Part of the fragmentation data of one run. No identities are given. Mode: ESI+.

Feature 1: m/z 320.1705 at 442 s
strong (>30%): 202.9088
medium (5-30%): 214.8279 233.8678 256.8312 154.9705 115.9693 136.9307 232.8669 159.8959 112.1045 184.8965 204.9058 202.9731 160.8979 212.9309 132.8885 190.8530
weak (<5%): 210.8870 158.8956 106.0741 256.8759 220.9226 160.1751 250.8880 131.0992 272.0158

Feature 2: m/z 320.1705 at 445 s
strong (>30%): 202.9100 172.1079 214.8521 125.0578 108.0423 200.9328 134.0677
medium (5-30%): 142.9443 134.8961 130.8915 216.9166 156.8981 124.9477 133.0212 214.8959 133.9185 100.0578 134.9761 136.0614 136.0785 107.0858 284.1014 195.8678 118.9369 221.1018
weak (<5%): 100.1009 172.1981 256.2110

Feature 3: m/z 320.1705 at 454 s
strong (>30%): 220.9183 147.0909 202.9045 140.9525 187.0675
medium (5-30%): 130.9804 124.9466 159.8970 165.0896 114.9540 160.8958 225.0619 312.7864 218.7933 100.0565 212.8425 149.8769 185.1660 221.0917 253.2601 284.8047 134.0904 180.9698
weak (<5%): 178.9717 252.1605 292.8307

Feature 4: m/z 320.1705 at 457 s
strong (>30%): 202.9066 220.9236 174.1112
medium (5-30%): 256.8206 100.0467 118.0795 274.8338 214.8524 129.9577 102.0844 161.0252 142.9051 175.0237 200.9218 187.8188
weak (<5%): 203.0795 168.8902 274.8859 161.0665 102.1332 286.9826 168.8603 202.9856 202.0285

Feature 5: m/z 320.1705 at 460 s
strong (>30%): 202.9059 148.9037
medium (5-30%): 204.9058 214.0452 125.0616 170.9802 186.9159 122.9503 241.8388 214.0994 257.0840 203.0713 160.9001 232.9155
weak (<5%): 203.0142 102.1201 160.9352 158.1010 222.8566

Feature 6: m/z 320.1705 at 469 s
strong (>30%): 202.9073 100.0471
medium (5-30%): 115.0385 145.0995 220.9184 165.0469 184.8971 106.0567 202.9746 127.8766 170.9769 152.0267 156.9573 215.8626 183.9190 235.0457 116.9291
weak (<5%): 193.8621 193.7765 203.7980 134.8899 158.1457 155.8414 159.9025 150.9370 173.8283 187.0054 205.1663

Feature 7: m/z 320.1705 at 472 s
strong (>30%): 202.9096 184.8944 121.9790 169.0484
medium (5-30%): 109.9876 215.8675 100.0533 157.9328 168.9017 128.9459 125.0566 158.9257 159.8976 104.9498 204.8932 202.0454 201.1831 208.1853 198.9362
weak (<5%): 259.9614 300.0552 144.0478 243.1596 133.1786

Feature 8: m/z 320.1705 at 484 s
strong (>30%): 202.9110 220.9134 159.0743 125.0593 233.0320 108.0787
medium (5-30%): 160.1605 140.9489 180.9191 182.9134 256.8697 215.8631 161.8972 130.0653 218.0647 256.8337 215.8986 304.7888 112.1125 244.8899 262.9115 138.9565 180.9684 301.8626 203.9625 263.8637
weak (<5%): 224.1556 139.8531

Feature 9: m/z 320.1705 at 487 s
strong (>30%): 202.9067 184.8962 170.8683 134.0686 160.9045 151.0584 178.8707
medium (5-30%): 168.8997 132.8976 220.8888 151.0917 162.9053 112.9230 140.9479 152.9055 185.0720 182.9172 202.9807 234.8409 190.8135 187.0056 216.8894 265.1579
weak (<5%): 284.8820 278.9995 201.8088 149.8348

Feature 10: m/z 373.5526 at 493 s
strong (>30%): 136.0609 108.0405
medium (5-30%): 280.8843 119.0325 118.0660 131.0745 109.0512 106.0755 215.8747 149.0409 106.0257
weak (<5%): 204.0625 163.0438 276.8248 245.8724 125.0590 119.0770 123.1156 187.8629 161.0953 231.8585 205.0646 124.0417 240.0816 158.0564 256.0235 216.9044 137.0504

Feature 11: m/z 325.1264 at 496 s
strong (>30%): 202.9118
medium (5-30%): 145.9028 188.9056 110.0350 200.0618 215.8341 266.8790 244.8608 146.0130 296.1412 209.1197 121.1019 279.7650
weak (<5%): 176.8972 220.9053 203.0981 233.8419

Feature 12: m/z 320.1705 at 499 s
strong (>30%): 202.9060 125.0574 220.9120
medium (5-30%): 215.8717 240.8398 152.8985 100.0512 156.8856 116.9457 120.0529 191.0429 214.8790 126.0654 268.9096 145.9434 203.0468 184.1046 120.9222 279.2003 205.7640 246.2490 279.7650

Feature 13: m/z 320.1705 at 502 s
strong (>30%): 202.9082 200.9242 220.9159 203.1221
medium (5-30%): 100.0394 164.9202 182.9117 113.9302 118.9179 184.9076 104.9432 156.8890 244.8765 140.9526 194.8368 180.9630 159.9132 104.0391
weak (<5%): 221.0972 104.0669 289.0721 218.2386 129.9577 201.0939

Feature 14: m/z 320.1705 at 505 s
strong (>30%): 202.9103 100.0472 131.0789 125.0564
medium (5-30%): 214.8621 215.1176 111.0378 140.9512 159.1116 184.9006 174.8716 290.0615
weak (<5%): 122.0816 122.0590 295.2062 188.9026 141.0136 155.8490 172.9162

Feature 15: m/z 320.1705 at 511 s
strong (>30%): 202.9094 109.1009 200.9200 132.8934 184.9084
medium (5-30%): 125.0573 138.0106 109.0264 180.9183 220.9149 199.9164 100.0441 130.9294 108.0267 110.9800 243.7312 188.9991 171.0621 140.9655 109.0544 161.1762 268.7589
weak (<5%): 237.9037 272.9513 208.0119

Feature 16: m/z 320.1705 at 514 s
strong (>30%): 202.9055 220.9164 101.0556
medium (5-30%): 178.9156 154.9800 107.0510 213.8766 183.8824 203.9055 163.0720 262.8951 214.8593 160.9205 289.8310 213.1290 214.9072 184.9016 183.9204
weak (<5%): 120.1366 259.9634 296.1845 271.2312 110.9929 141.8587 139.0759 185.0132 111.9185 195.1235

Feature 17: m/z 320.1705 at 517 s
strong (>30%): 202.9115 100.0428 140.9105 215.8598 159.8955 256.0672
medium (5-30%): 121.0214 125.0516 152.9069 146.0712 174.1233 134.8920 155.0952 199.8562 174.0964 156.9587 170.1461 220.9374 214.8548 216.0450 150.0451
weak (<5%): 121.0629 311.6804 141.0479 235.8336 272.3369 139.8804 110.1241

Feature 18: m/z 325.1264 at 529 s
strong (>30%): 202.9064 127.0871 117.0136 136.8755
medium (5-30%): 136.9276 135.0409 111.9806 194.8806 184.8929 220.9250 102.9361 222.8819 228.9148 194.0779 166.9454 204.8969 192.1330 220.8582 200.9160 270.0825 270.1113 115.0774 296.0920
weak (<5%): 137.0853 203.1275 145.0668 127.1245 121.0787

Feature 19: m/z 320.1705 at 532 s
strong (>30%): 202.9048 100.0466 119.0632 140.9045 100.9305
medium (5-30%): 168.8985 220.9106 136.0582 125.0599 184.8938 144.9131 150.9532 276.8305 153.0119 184.9292 219.1462 215.0302 285.6845
weak (<5%): 189.2116 317.9960 144.9832 304.9140 125.1125 226.2549 226.9099 278.2336

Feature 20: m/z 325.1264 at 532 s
strong (>30%): 202.9058 104.9911 106.0655 136.8737 158.0903 100.9467
medium (5-30%): 220.9280 264.8810 178.8851 228.9430 146.9215 183.0405 222.9189 171.8623 215.8662 154.8263 262.8836 199.2310 222.9768 168.9124 136.9306 184.9678 137.0680 157.9500 202.9815 166.0233 196.2205

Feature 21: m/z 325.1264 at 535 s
strong (>30%): 202.9036 134.0552
medium (5-30%): 302.8053 214.8596 162.0422 270.0748 274.8284 162.0767 234.1006 194.8744 264.8933 129.0748 123.0270 100.0713 197.8474 176.8774 203.0196 173.8774
weak (<5%): 207.2365 126.1334 232.1561 205.0748 219.2564 168.7971 107.0526 222.9234 270.1512 160.1313

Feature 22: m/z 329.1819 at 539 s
strong (>30%): 162.0597 134.0672 117.0514 152.9072 112.9010
medium (5-30%): 204.8866 294.1386 134.8938 227.9076 116.0491 198.9161 147.0394 272.8189 109.9676 198.9548 165.8730 164.8649 144.9102 214.8616 147.0099 147.9421 274.1767 144.0521 231.8503 200.9193
weak (<5%): 153.0595 164.9187 296.1215

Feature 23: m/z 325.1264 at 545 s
strong (>30%): 202.9095 180.8685 188.9278 136.9238 194.8714 135.0350 280.8810
medium (5-30%): 162.0330 153.0739 118.9288 128.8695 267.8269 189.1093 184.9131 262.8866 162.1171 248.8475 162.0725 285.8782 105.1093 135.1079 210.0396

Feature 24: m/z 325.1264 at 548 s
strong (>30%): 202.9070 184.8947 151.9171 264.8846 144.8840 187.8740
medium (5-30%): 204.9320 232.8670 187.1065 162.0485 203.1012 125.9796 220.9200 222.8745 184.9727 185.1577 118.8508 108.0772 220.1316 146.8727 186.8945 152.0219

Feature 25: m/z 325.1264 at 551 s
strong (>30%): 106.9750 202.9052 220.9157 262.8771 220.8699 236.1178 116.0556
medium (5-30%): 184.8894 158.9016 164.1270 203.8704 264.8906 266.8821 184.9353 152.9047 175.8972 162.0565 221.0103 158.9390 212.9203 115.8402 107.1073 215.2652 305.8040 152.9338 217.2436 233.8769

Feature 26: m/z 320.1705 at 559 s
strong (>30%): 202.9091 100.0522 136.9333 198.8869 214.8595 160.9027 154.0835 256.8181 169.8847 152.9009 201.0185
medium (5-30%): 220.9160 184.8923 257.2753 159.9057 244.8774 136.0352 263.1844 256.8983 258.2311 173.1346 247.0312 266.7914 298.2825 149.9119 316.9149 312.3405 198.9819

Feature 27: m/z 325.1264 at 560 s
strong (>30%): 202.9057
medium (5-30%): 232.8977 152.9043 220.9189 242.8568 160.9255 262.8869 121.1050 148.9437 160.8905 134.9481
weak (<5%): 221.9303 233.8690 176.9055 106.9886 233.0304 284.8045 154.8228 252.9703 269.9426 261.9517 263.9567 264.8969 318.3738

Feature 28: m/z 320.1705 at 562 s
strong (>30%): 202.9061 100.0470 143.8271
medium (5-30%): 122.9446 118.9196 208.1062 202.8593 184.8997 239.1194 100.1227 122.9896 124.9813 100.0907
weak (<5%): 128.9450 166.9558 176.9822 156.0089 125.0809 148.1719 135.1080 220.9230 101.1333 219.0204 244.2663

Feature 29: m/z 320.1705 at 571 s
strong (>30%): 202.9084 170.0640
medium (5-30%): 186.9056 203.9076 184.8929 100.0451 220.9127 294.3048 168.8993 217.2647 197.8462 163.0568
weak (<5%): 215.8911 229.7920 201.1915 203.0750 198.9496 154.8940 159.0611 185.2014 114.0370 106.1271

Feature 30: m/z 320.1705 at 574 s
strong (>30%): 111.0419 113.0540 100.0471 145.9614 256.8318 140.9498 120.0261 184.8973
medium (5-30%): 165.8810 202.9064 164.9031 220.9142 220.9476 162.9697 119.0914 199.9277 171.0546 295.3291 127.0347 134.9170 114.9302 274.8359 130.9564 189.7711 182.9149 283.7141 137.8219 261.2125

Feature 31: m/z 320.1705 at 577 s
strong (>30%): 100.0468 202.9109 220.9148 144.9761 112.9611 178.9024 190.8471 200.9121
medium (5-30%): 182.9023 103.9523 110.9400 177.9076 118.9237 125.0742 274.8602 274.8342 230.1427 244.8678 133.0027 122.0349 133.0278 258.0013 145.0405 114.9463 226.9280 119.0329 123.0467 215.1456

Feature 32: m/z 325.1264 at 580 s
strong (>30%): 202.9138 184.9027 192.8732
medium (5-30%): 264.8949 244.8829 184.9448 220.9159 202.9801 134.8917 138.0055 184.8500 195.0996 315.7745 167.9466 281.7044
weak (<5%): 195.8278 143.1765 148.8275 244.9482 187.1033 220.9734

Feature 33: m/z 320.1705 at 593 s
strong (>30%): 100.0465 202.9079 111.8883 184.8912 144.0806
medium (5-30%): 147.1102 132.8694 180.9227 125.0563 100.9090 220.9124 215.8865 111.9481 271.1657 240.8444 119.0805 155.9309 271.2129 198.9313 296.9403 314.0675 263.8637 184.9561
weak (<5%): 256.8577 314.7124 116.0550 181.1109 235.0164

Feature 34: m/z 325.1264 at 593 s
strong (>30%): 202.9073 220.9167 176.8869 228.0942
medium (5-30%): 231.8739 291.8421 182.0152 172.8572 216.9215 132.9469 145.9975 146.0149
weak (<5%): 188.1029 290.0244 148.8333

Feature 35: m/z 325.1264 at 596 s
strong (>30%): 202.9077 184.8851 136.0497 214.8512
medium (5-30%): 102.9430 204.8584 143.0804 187.8696 192.8760 214.9615 184.9733 246.8783 192.9211
weak (<5%): 219.0445 283.9456 188.9452 202.9965 108.0881 117.1130 203.0712 103.0768 187.9066

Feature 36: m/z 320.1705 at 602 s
strong (>30%): 202.9060 100.0474 101.0996 220.9153 114.9472
medium (5-30%): 168.9001 125.0619 129.0251 183.0815 145.0617 115.0480 152.9545 244.8720 149.9329 152.9836 134.8989 139.8465 104.8498 271.7373 214.8623 104.9451
weak (<5%): 275.9674 227.7889 125.1192 301.1867 272.0677 256.2938 311.0015

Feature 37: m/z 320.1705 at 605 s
strong (>30%): 202.9063 118.0854 147.1155 200.9244 156.8879 215.8749 120.9529
medium (5-30%): 291.8510 200.9605 100.0391 119.0845 148.0094 186.9136 218.8976 102.1288 214.8497 152.1702 100.0769 176.8150 256.2937 148.0559 110.9627 174.1064 214.9784 194.2209

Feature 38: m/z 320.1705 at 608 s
strong (>30%): 100.0495 202.9070
medium (5-30%): 115.0507 220.9102 125.0632 208.0650 154.9072 132.0723 177.0865 144.9368 122.0570 258.7494 129.0473 200.9225 187.1727
weak (<5%): 225.7974 184.9106 187.0132 187.2149 202.9897 200.9721 103.0885 258.9569

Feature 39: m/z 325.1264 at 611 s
strong (>30%): 152.9054 202.9049 121.0226 190.9394 282.8933 220.9146
medium (5-30%): 126.8735 214.8560 128.9549 164.9037 162.9100 189.8627
weak (<5%): 156.8881 248.1661 313.1855 253.7885 208.1701 149.1500 188.9060 191.0271 309.6921 185.8563 244.9750 273.0931 220.2407

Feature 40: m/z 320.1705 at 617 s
strong (>30%): 100.0484 168.8984 103.9423 159.9232 202.9103 177.0759 158.0462 188.9258
medium (5-30%): 140.0486 124.0549 239.1061 125.0574 158.9282 177.1395 276.7172 123.0781 100.1112 142.9251
weak (<5%): 283.2521 188.9933 172.8641 216.2491 243.9907 264.8990 239.1598 160.0770 205.1007 185.8316

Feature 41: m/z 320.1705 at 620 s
strong (>30%): 100.0456
medium (5-30%): 140.9105 101.0494 209.0414 197.8578 124.0721 184.9055 172.9483 202.9127 220.9122 129.0258 142.9465 103.9452 118.9138 198.9232 168.9050 230.8663
weak (<5%): 131.0923 134.0919 250.1568 209.1029 215.2149 256.8669 105.0198 204.0193 122.8563 105.1270 222.8908

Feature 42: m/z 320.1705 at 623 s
strong (>30%): 122.9428 100.0493 125.0548 202.9118 140.9576
medium (5-30%): 160.0159 102.9392 184.0823 168.8673 169.8636 215.8717 220.9234 159.8960 186.8474 184.8938 118.9214 217.0411 138.0700 134.0720 102.0103
weak (<5%): 202.9612 125.1566 123.0817 275.7278 189.0213 279.1317 301.0757

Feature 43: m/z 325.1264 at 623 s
strong (>30%): 202.9097 172.8625
medium (5-30%): 219.9257 136.0548 264.8792 108.9718 194.8775 173.1192 220.9264 155.8694 224.0972 214.8633 138.9920 184.9028 264.9832 194.9311 249.9957 270.7330 203.1366 293.7734
weak (<5%): 189.8815

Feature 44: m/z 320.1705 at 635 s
strong (>30%): 100.0471 202.9073 125.0571
medium (5-30%): 215.8630 112.9662 184.9003 188.9072 130.9611 159.9097 113.0124 182.9200 152.8985 101.0582 118.0876
weak (<5%): 229.8672 233.7719 138.1592 130.9928 220.9212 206.2611 199.9913

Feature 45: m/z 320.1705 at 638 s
strong (>30%): 163.9206 125.0613 100.0437 182.9078 202.2573 159.9003 202.9055 108.0424 230.8640
medium (5-30%): 244.8692 274.8333 157.0219 162.9083 113.0576 241.1406 182.9397 184.1121 106.9323 274.8851 174.0794 180.9106 164.0672 129.9077 134.9220 315.2966 241.9382
weak (<5%): 291.2572 124.9154

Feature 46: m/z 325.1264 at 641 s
strong (>30%): 138.8639 205.0553 134.9096
medium (5-30%): 262.9193 209.8937 164.9549 220.9051 120.8848 152.8993 247.9158 112.9629 126.8789 176.9565 202.9001 244.8693 221.7514 139.0365 204.2559 138.9259 262.8743 204.8922 164.9917
weak (<5%): 126.9383 258.0196 217.1086 139.0073 214.8693

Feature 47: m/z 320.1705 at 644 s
strong (>30%): 100.0502 202.9059 163.8811
medium (5-30%): 110.9806 149.0119 216.9179 140.9103 228.0820 140.9499 267.0234 155.8650 135.0412 201.9306 117.9299 144.9218 109.0265 301.7222 115.0106 200.9417
weak (<5%): 131.1196 201.9716 217.0014 204.7798 103.9492 188.9046 161.8030 117.1594

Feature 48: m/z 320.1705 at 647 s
strong (>30%): 100.0473 202.9120
medium (5-30%): 144.9795 198.9293 131.9088 102.9235 213.8537 171.0639 184.9127 186.9274 242.8755 183.2138 242.9066 300.1663 222.0711 278.7605 201.0045 247.0582
weak (<5%): 203.1570 109.9099 265.2899 252.1136 293.9190 127.9006 317.3225 203.2590 267.9055 316.3750

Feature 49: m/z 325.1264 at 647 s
strong (>30%): 115.0521 202.9082 151.9879 168.0981 242.8832 220.9181 231.8604
medium (5-30%): 199.0809 214.8558 204.9289 176.8815 172.8581 134.9187 233.0642 177.0497 115.1144 220.8707 206.8087 105.0187 176.0999 152.1491 208.9188 221.0996 195.8118 237.8287

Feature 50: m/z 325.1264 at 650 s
strong (>30%): 202.9104 212.8662 182.9288 220.9188 120.8728
medium (5-30%): 186.9299 184.8923 146.9307 173.0686 151.0777 161.1030 262.8697 220.9805 183.0573 297.1571
weak (<5%): 253.9697 269.1156

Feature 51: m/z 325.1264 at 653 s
strong (>30%): 204.9210 202.9061 152.9027 193.8531 147.1168 220.9221 194.8576 249.8159 166.9258
medium (5-30%): 150.9101 184.8902 214.8519 216.8656 120.9520 204.9844 203.1552 162.9220 273.1596 215.2756 315.9068 268.8339
weak (<5%): 234.1923

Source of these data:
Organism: Homo sapiens
Instrument: 6530 QTOF
Sample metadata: time: 4 hours; material: liver microsomes
Study: sildenafil 5 species in vitro 4 hours data.
Repository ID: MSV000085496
